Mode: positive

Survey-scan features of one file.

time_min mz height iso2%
4.87 1265.234 1.8e2 -
4.88 771.137 1.1e4 -
4.88 772.157 4.5e3 -
4.88 330.057 8.3e1 -
4.89 825.064 9.9e1 40
4.90 824.069 8.1e1 -
4.90 385.110 1.3e2 -
4.91 655.140 5.0e2 9
4.91 347.060 1.5e2 -
4.92 301.058 6.9e2 -
4.92 463.095 4.7e2 8
5.00 595.119 8.6e1 -
5.01 659.150 1.6e2 -
5.01 671.142 1.0e2 -
5.02 569.281 1.1e2 -
5.03 639.146 2.6e3 9
5.06 609.140 2.3e2 -
5.07 609.134 2.1e2 -
5.08 689.157 6.7e2 -
5.09 527.123 1.2e2 -
5.10 577.116 6.6e2 -
5.12 625.132 6.1e2 -
5.12 741.145 1.4e3 11
5.12 317.016 1.6e2 -
5.13 569.146 1.4e2 -
5.14 595.126 1.0e2 -
5.14 787.154 9.9e1 -
5.15 801.161 2.7e2 -
5.16 802.159 1.2e2 -
5.17 771.153 1.2e3 16
5.18 799.114 1.0e2 -
5.21 659.150 1.7e2 -
5.23 353.067 8.4e2 -
5.23 331.067 2.4e2 -
5.23 463.094 1.6e2 -
5.25 719.174 1.4e2 -
5.26 859.123 1.3e3 -
5.29 985.179 2.5e3 18
5.29 494.094 2.4e3 -
5.29 495.111 7.7e2 -
5.29 1039.093 1.1e2 -
5.30 492.100 1.6e2 -
5.30 496.107 1.5e2 -
5.31 689.157 7.6e2 9
5.31 955.171 8.4e1 -
5.32 829.114 1.5e2 -
5.33 463.095 6.3e2 -
5.34 845.145 1.3e2 -
5.34 191.139 1.2e2 -
5.35 133.104 8.7e1 -
5.39 835.197 8.4e1 -
5.47 659.149 8.9e1 -
5.48 158.961 1.0e2 -
5.50 744.157 1.3e2 -
5.50 831.169 5.8e2 13
5.51 493.102 8.7e2 7
5.51 331.070 8.8e1 -
5.52 745.146 2.7e2 12
5.54 689.159 8.1e2 -
5.56 801.163 1.1e2 -
5.64 659.149 2.0e2 -
5.64 719.173 1.3e2 -
5.65 599.264 1.1e2 -
5.67 801.164 4.8e2 17
5.69 567.137 8.0e1 -
5.72 689.158 7.8e2 -
5.78 411.014 4.1e2 -
5.80 579.096 1.8e2 14
6.03 699.149 1.6e2 -
6.13 689.157 1.6e2 -
6.85 158.962 1.2e2 -
7.02 599.263 1.1e2 -
7.04 158.962 1.3e2 -
7.08 332.069 2.5e2 -
7.09 331.062 1.0e3 -
7.13 527.118 4.4e2 -
7.13 364.119 2.0e2 -
7.14 603.387 8.5e1 -
7.15 195.134 3.5e2 -
7.16 364.114 2.0e2 -
7.16 257.181 9.4e1 -
7.16 487.313 8.8e1 -
7.16 346.244 8.4e1 -
7.17 711.321 9.0e2 44
7.17 715.320 1.7e2 -
7.17 679.391 1.7e2 -
7.17 383.137 1.5e2 -
7.17 149.133 1.5e2 -
7.17 213.146 9.5e1 -
7.17 235.165 8.3e1 -
7.17 716.334 8.2e1 -
7.18 710.316 1.2e3 -
7.18 275.184 1.1e3 -
7.18 351.194 9.6e2 -
7.18 293.196 8.6e2 -
7.18 276.195 3.2e2 -
7.18 352.205 2.6e2 -
7.18 681.368 2.3e2 -
7.18 294.203 2.2e2 -
7.18 505.321 1.7e2 -
7.18 266.052 1.0e2 -
7.18 159.117 9.0e1 -
7.18 311.211 8.6e1 -
7.18 621.396 8.4e1 -
7.18 708.315 8.2e1 -
7.19 385.134 1.0e2 -
7.31 527.120 2.7e2 -
7.43 158.962 1.3e2 -
7.50 165.128 8.9e1 -
7.55 612.255 9.8e1 -
7.59 387.146 1.0e2 -
7.60 366.132 1.1e2 -
7.60 387.153 8.7e1 -
7.61 277.205 5.1e2 -
7.61 354.219 2.1e2 -
7.61 507.333 2.0e2 -
7.61 149.134 1.8e2 -
7.62 714.347 1.1e3 -
7.62 353.210 8.4e2 -
7.62 715.351 8.1e2 56
7.62 295.212 8.0e2 -
7.62 195.133 4.7e2 -
7.62 685.399 2.4e2 -
7.62 719.357 2.1e2 24
7.62 683.420 1.8e2 -
7.62 385.148 1.7e2 -
7.62 213.144 1.5e2 -
7.62 307.075 1.2e2 -
7.62 177.126 1.0e2 -
7.62 159.118 1.0e2 -
7.62 196.140 8.8e1 -
7.62 712.349 8.2e1 -
7.63 149.132 1.9e2 -
7.64 599.279 1.3e2 -
7.65 598.279 1.4e2 -
7.71 161.132 2.7e2 -
7.71 482.205 2.0e2 -
7.72 179.140 3.5e2 -
7.72 269.075 1.1e2 -
7.72 197.151 1.1e2 -
7.72 279.083 9.2e1 -
7.82 158.963 1.2e2 -
7.91 568.284 8.6e1 -
7.96 257.220 9.1e1 -
7.97 550.277 2.0e2 -
7.97 607.268 1.4e2 -
7.97 257.217 8.2e1 -
7.97 531.261 1.3e2 -
7.98 301.241 1.9e2 -
7.99 549.268 6.3e2 -
7.99 567.278 3.4e2 8
7.99 638.196 1.8e2 20
8.40 158.962 1.3e2 -
8.56 158.963 1.3e2 -
9.14 418.199 1.7e2 -
9.14 474.226 1.2e2 -
9.14 267.112 9.1e1 -
9.15 387.156 1.3e3 6
9.15 105.074 2.0e2 -
9.15 795.271 1.4e2 17
9.15 790.319 1.2e2 -
9.15 121.068 1.2e2 -
9.15 267.115 1.1e2 -
9.16 409.140 3.0e2 -
9.16 404.185 2.3e2 -
9.16 466.195 9.5e1 -
9.17 432.213 3.0e2 -
9.20 158.961 1.1e2 -
9.27 158.963 1.2e2 -
9.72 158.963 1.0e2 -
9.82 158.963 9.5e1 -
10.32 367.124 8.2e1 -
10.36 659.316 1.5e2 -
10.36 367.131 9.9e1 -
10.37 699.305 4.2e2 -
10.37 694.349 2.2e2 -
10.37 730.232 1.4e2 -
10.38 353.251 4.1e2 -
10.38 497.282 1.7e2 -
10.38 261.216 9.8e1 -
10.38 335.243 8.6e1 -
10.43 520.247 9.6e1 -
10.48 476.250 1.8e2 10
10.49 476.245 2.0e2 9
10.52 659.323 8.7e1 -
10.54 518.289 9.2e2 -
10.55 704.271 9.9e1 -
10.61 367.130 1.2e2 -
10.63 515.290 1.3e2 -
10.64 699.302 1.5e3 16
10.64 694.348 7.4e2 12
10.64 730.231 3.5e2 -
10.64 335.246 1.9e2 -
10.64 1375.593 1.7e2 36
10.64 704.279 1.5e2 -
10.64 367.127 1.4e2 -
10.64 1152.545 9.5e1 19
10.65 353.247 1.1e3 -
10.65 705.280 2.1e2 -
10.65 659.313 1.3e2 -
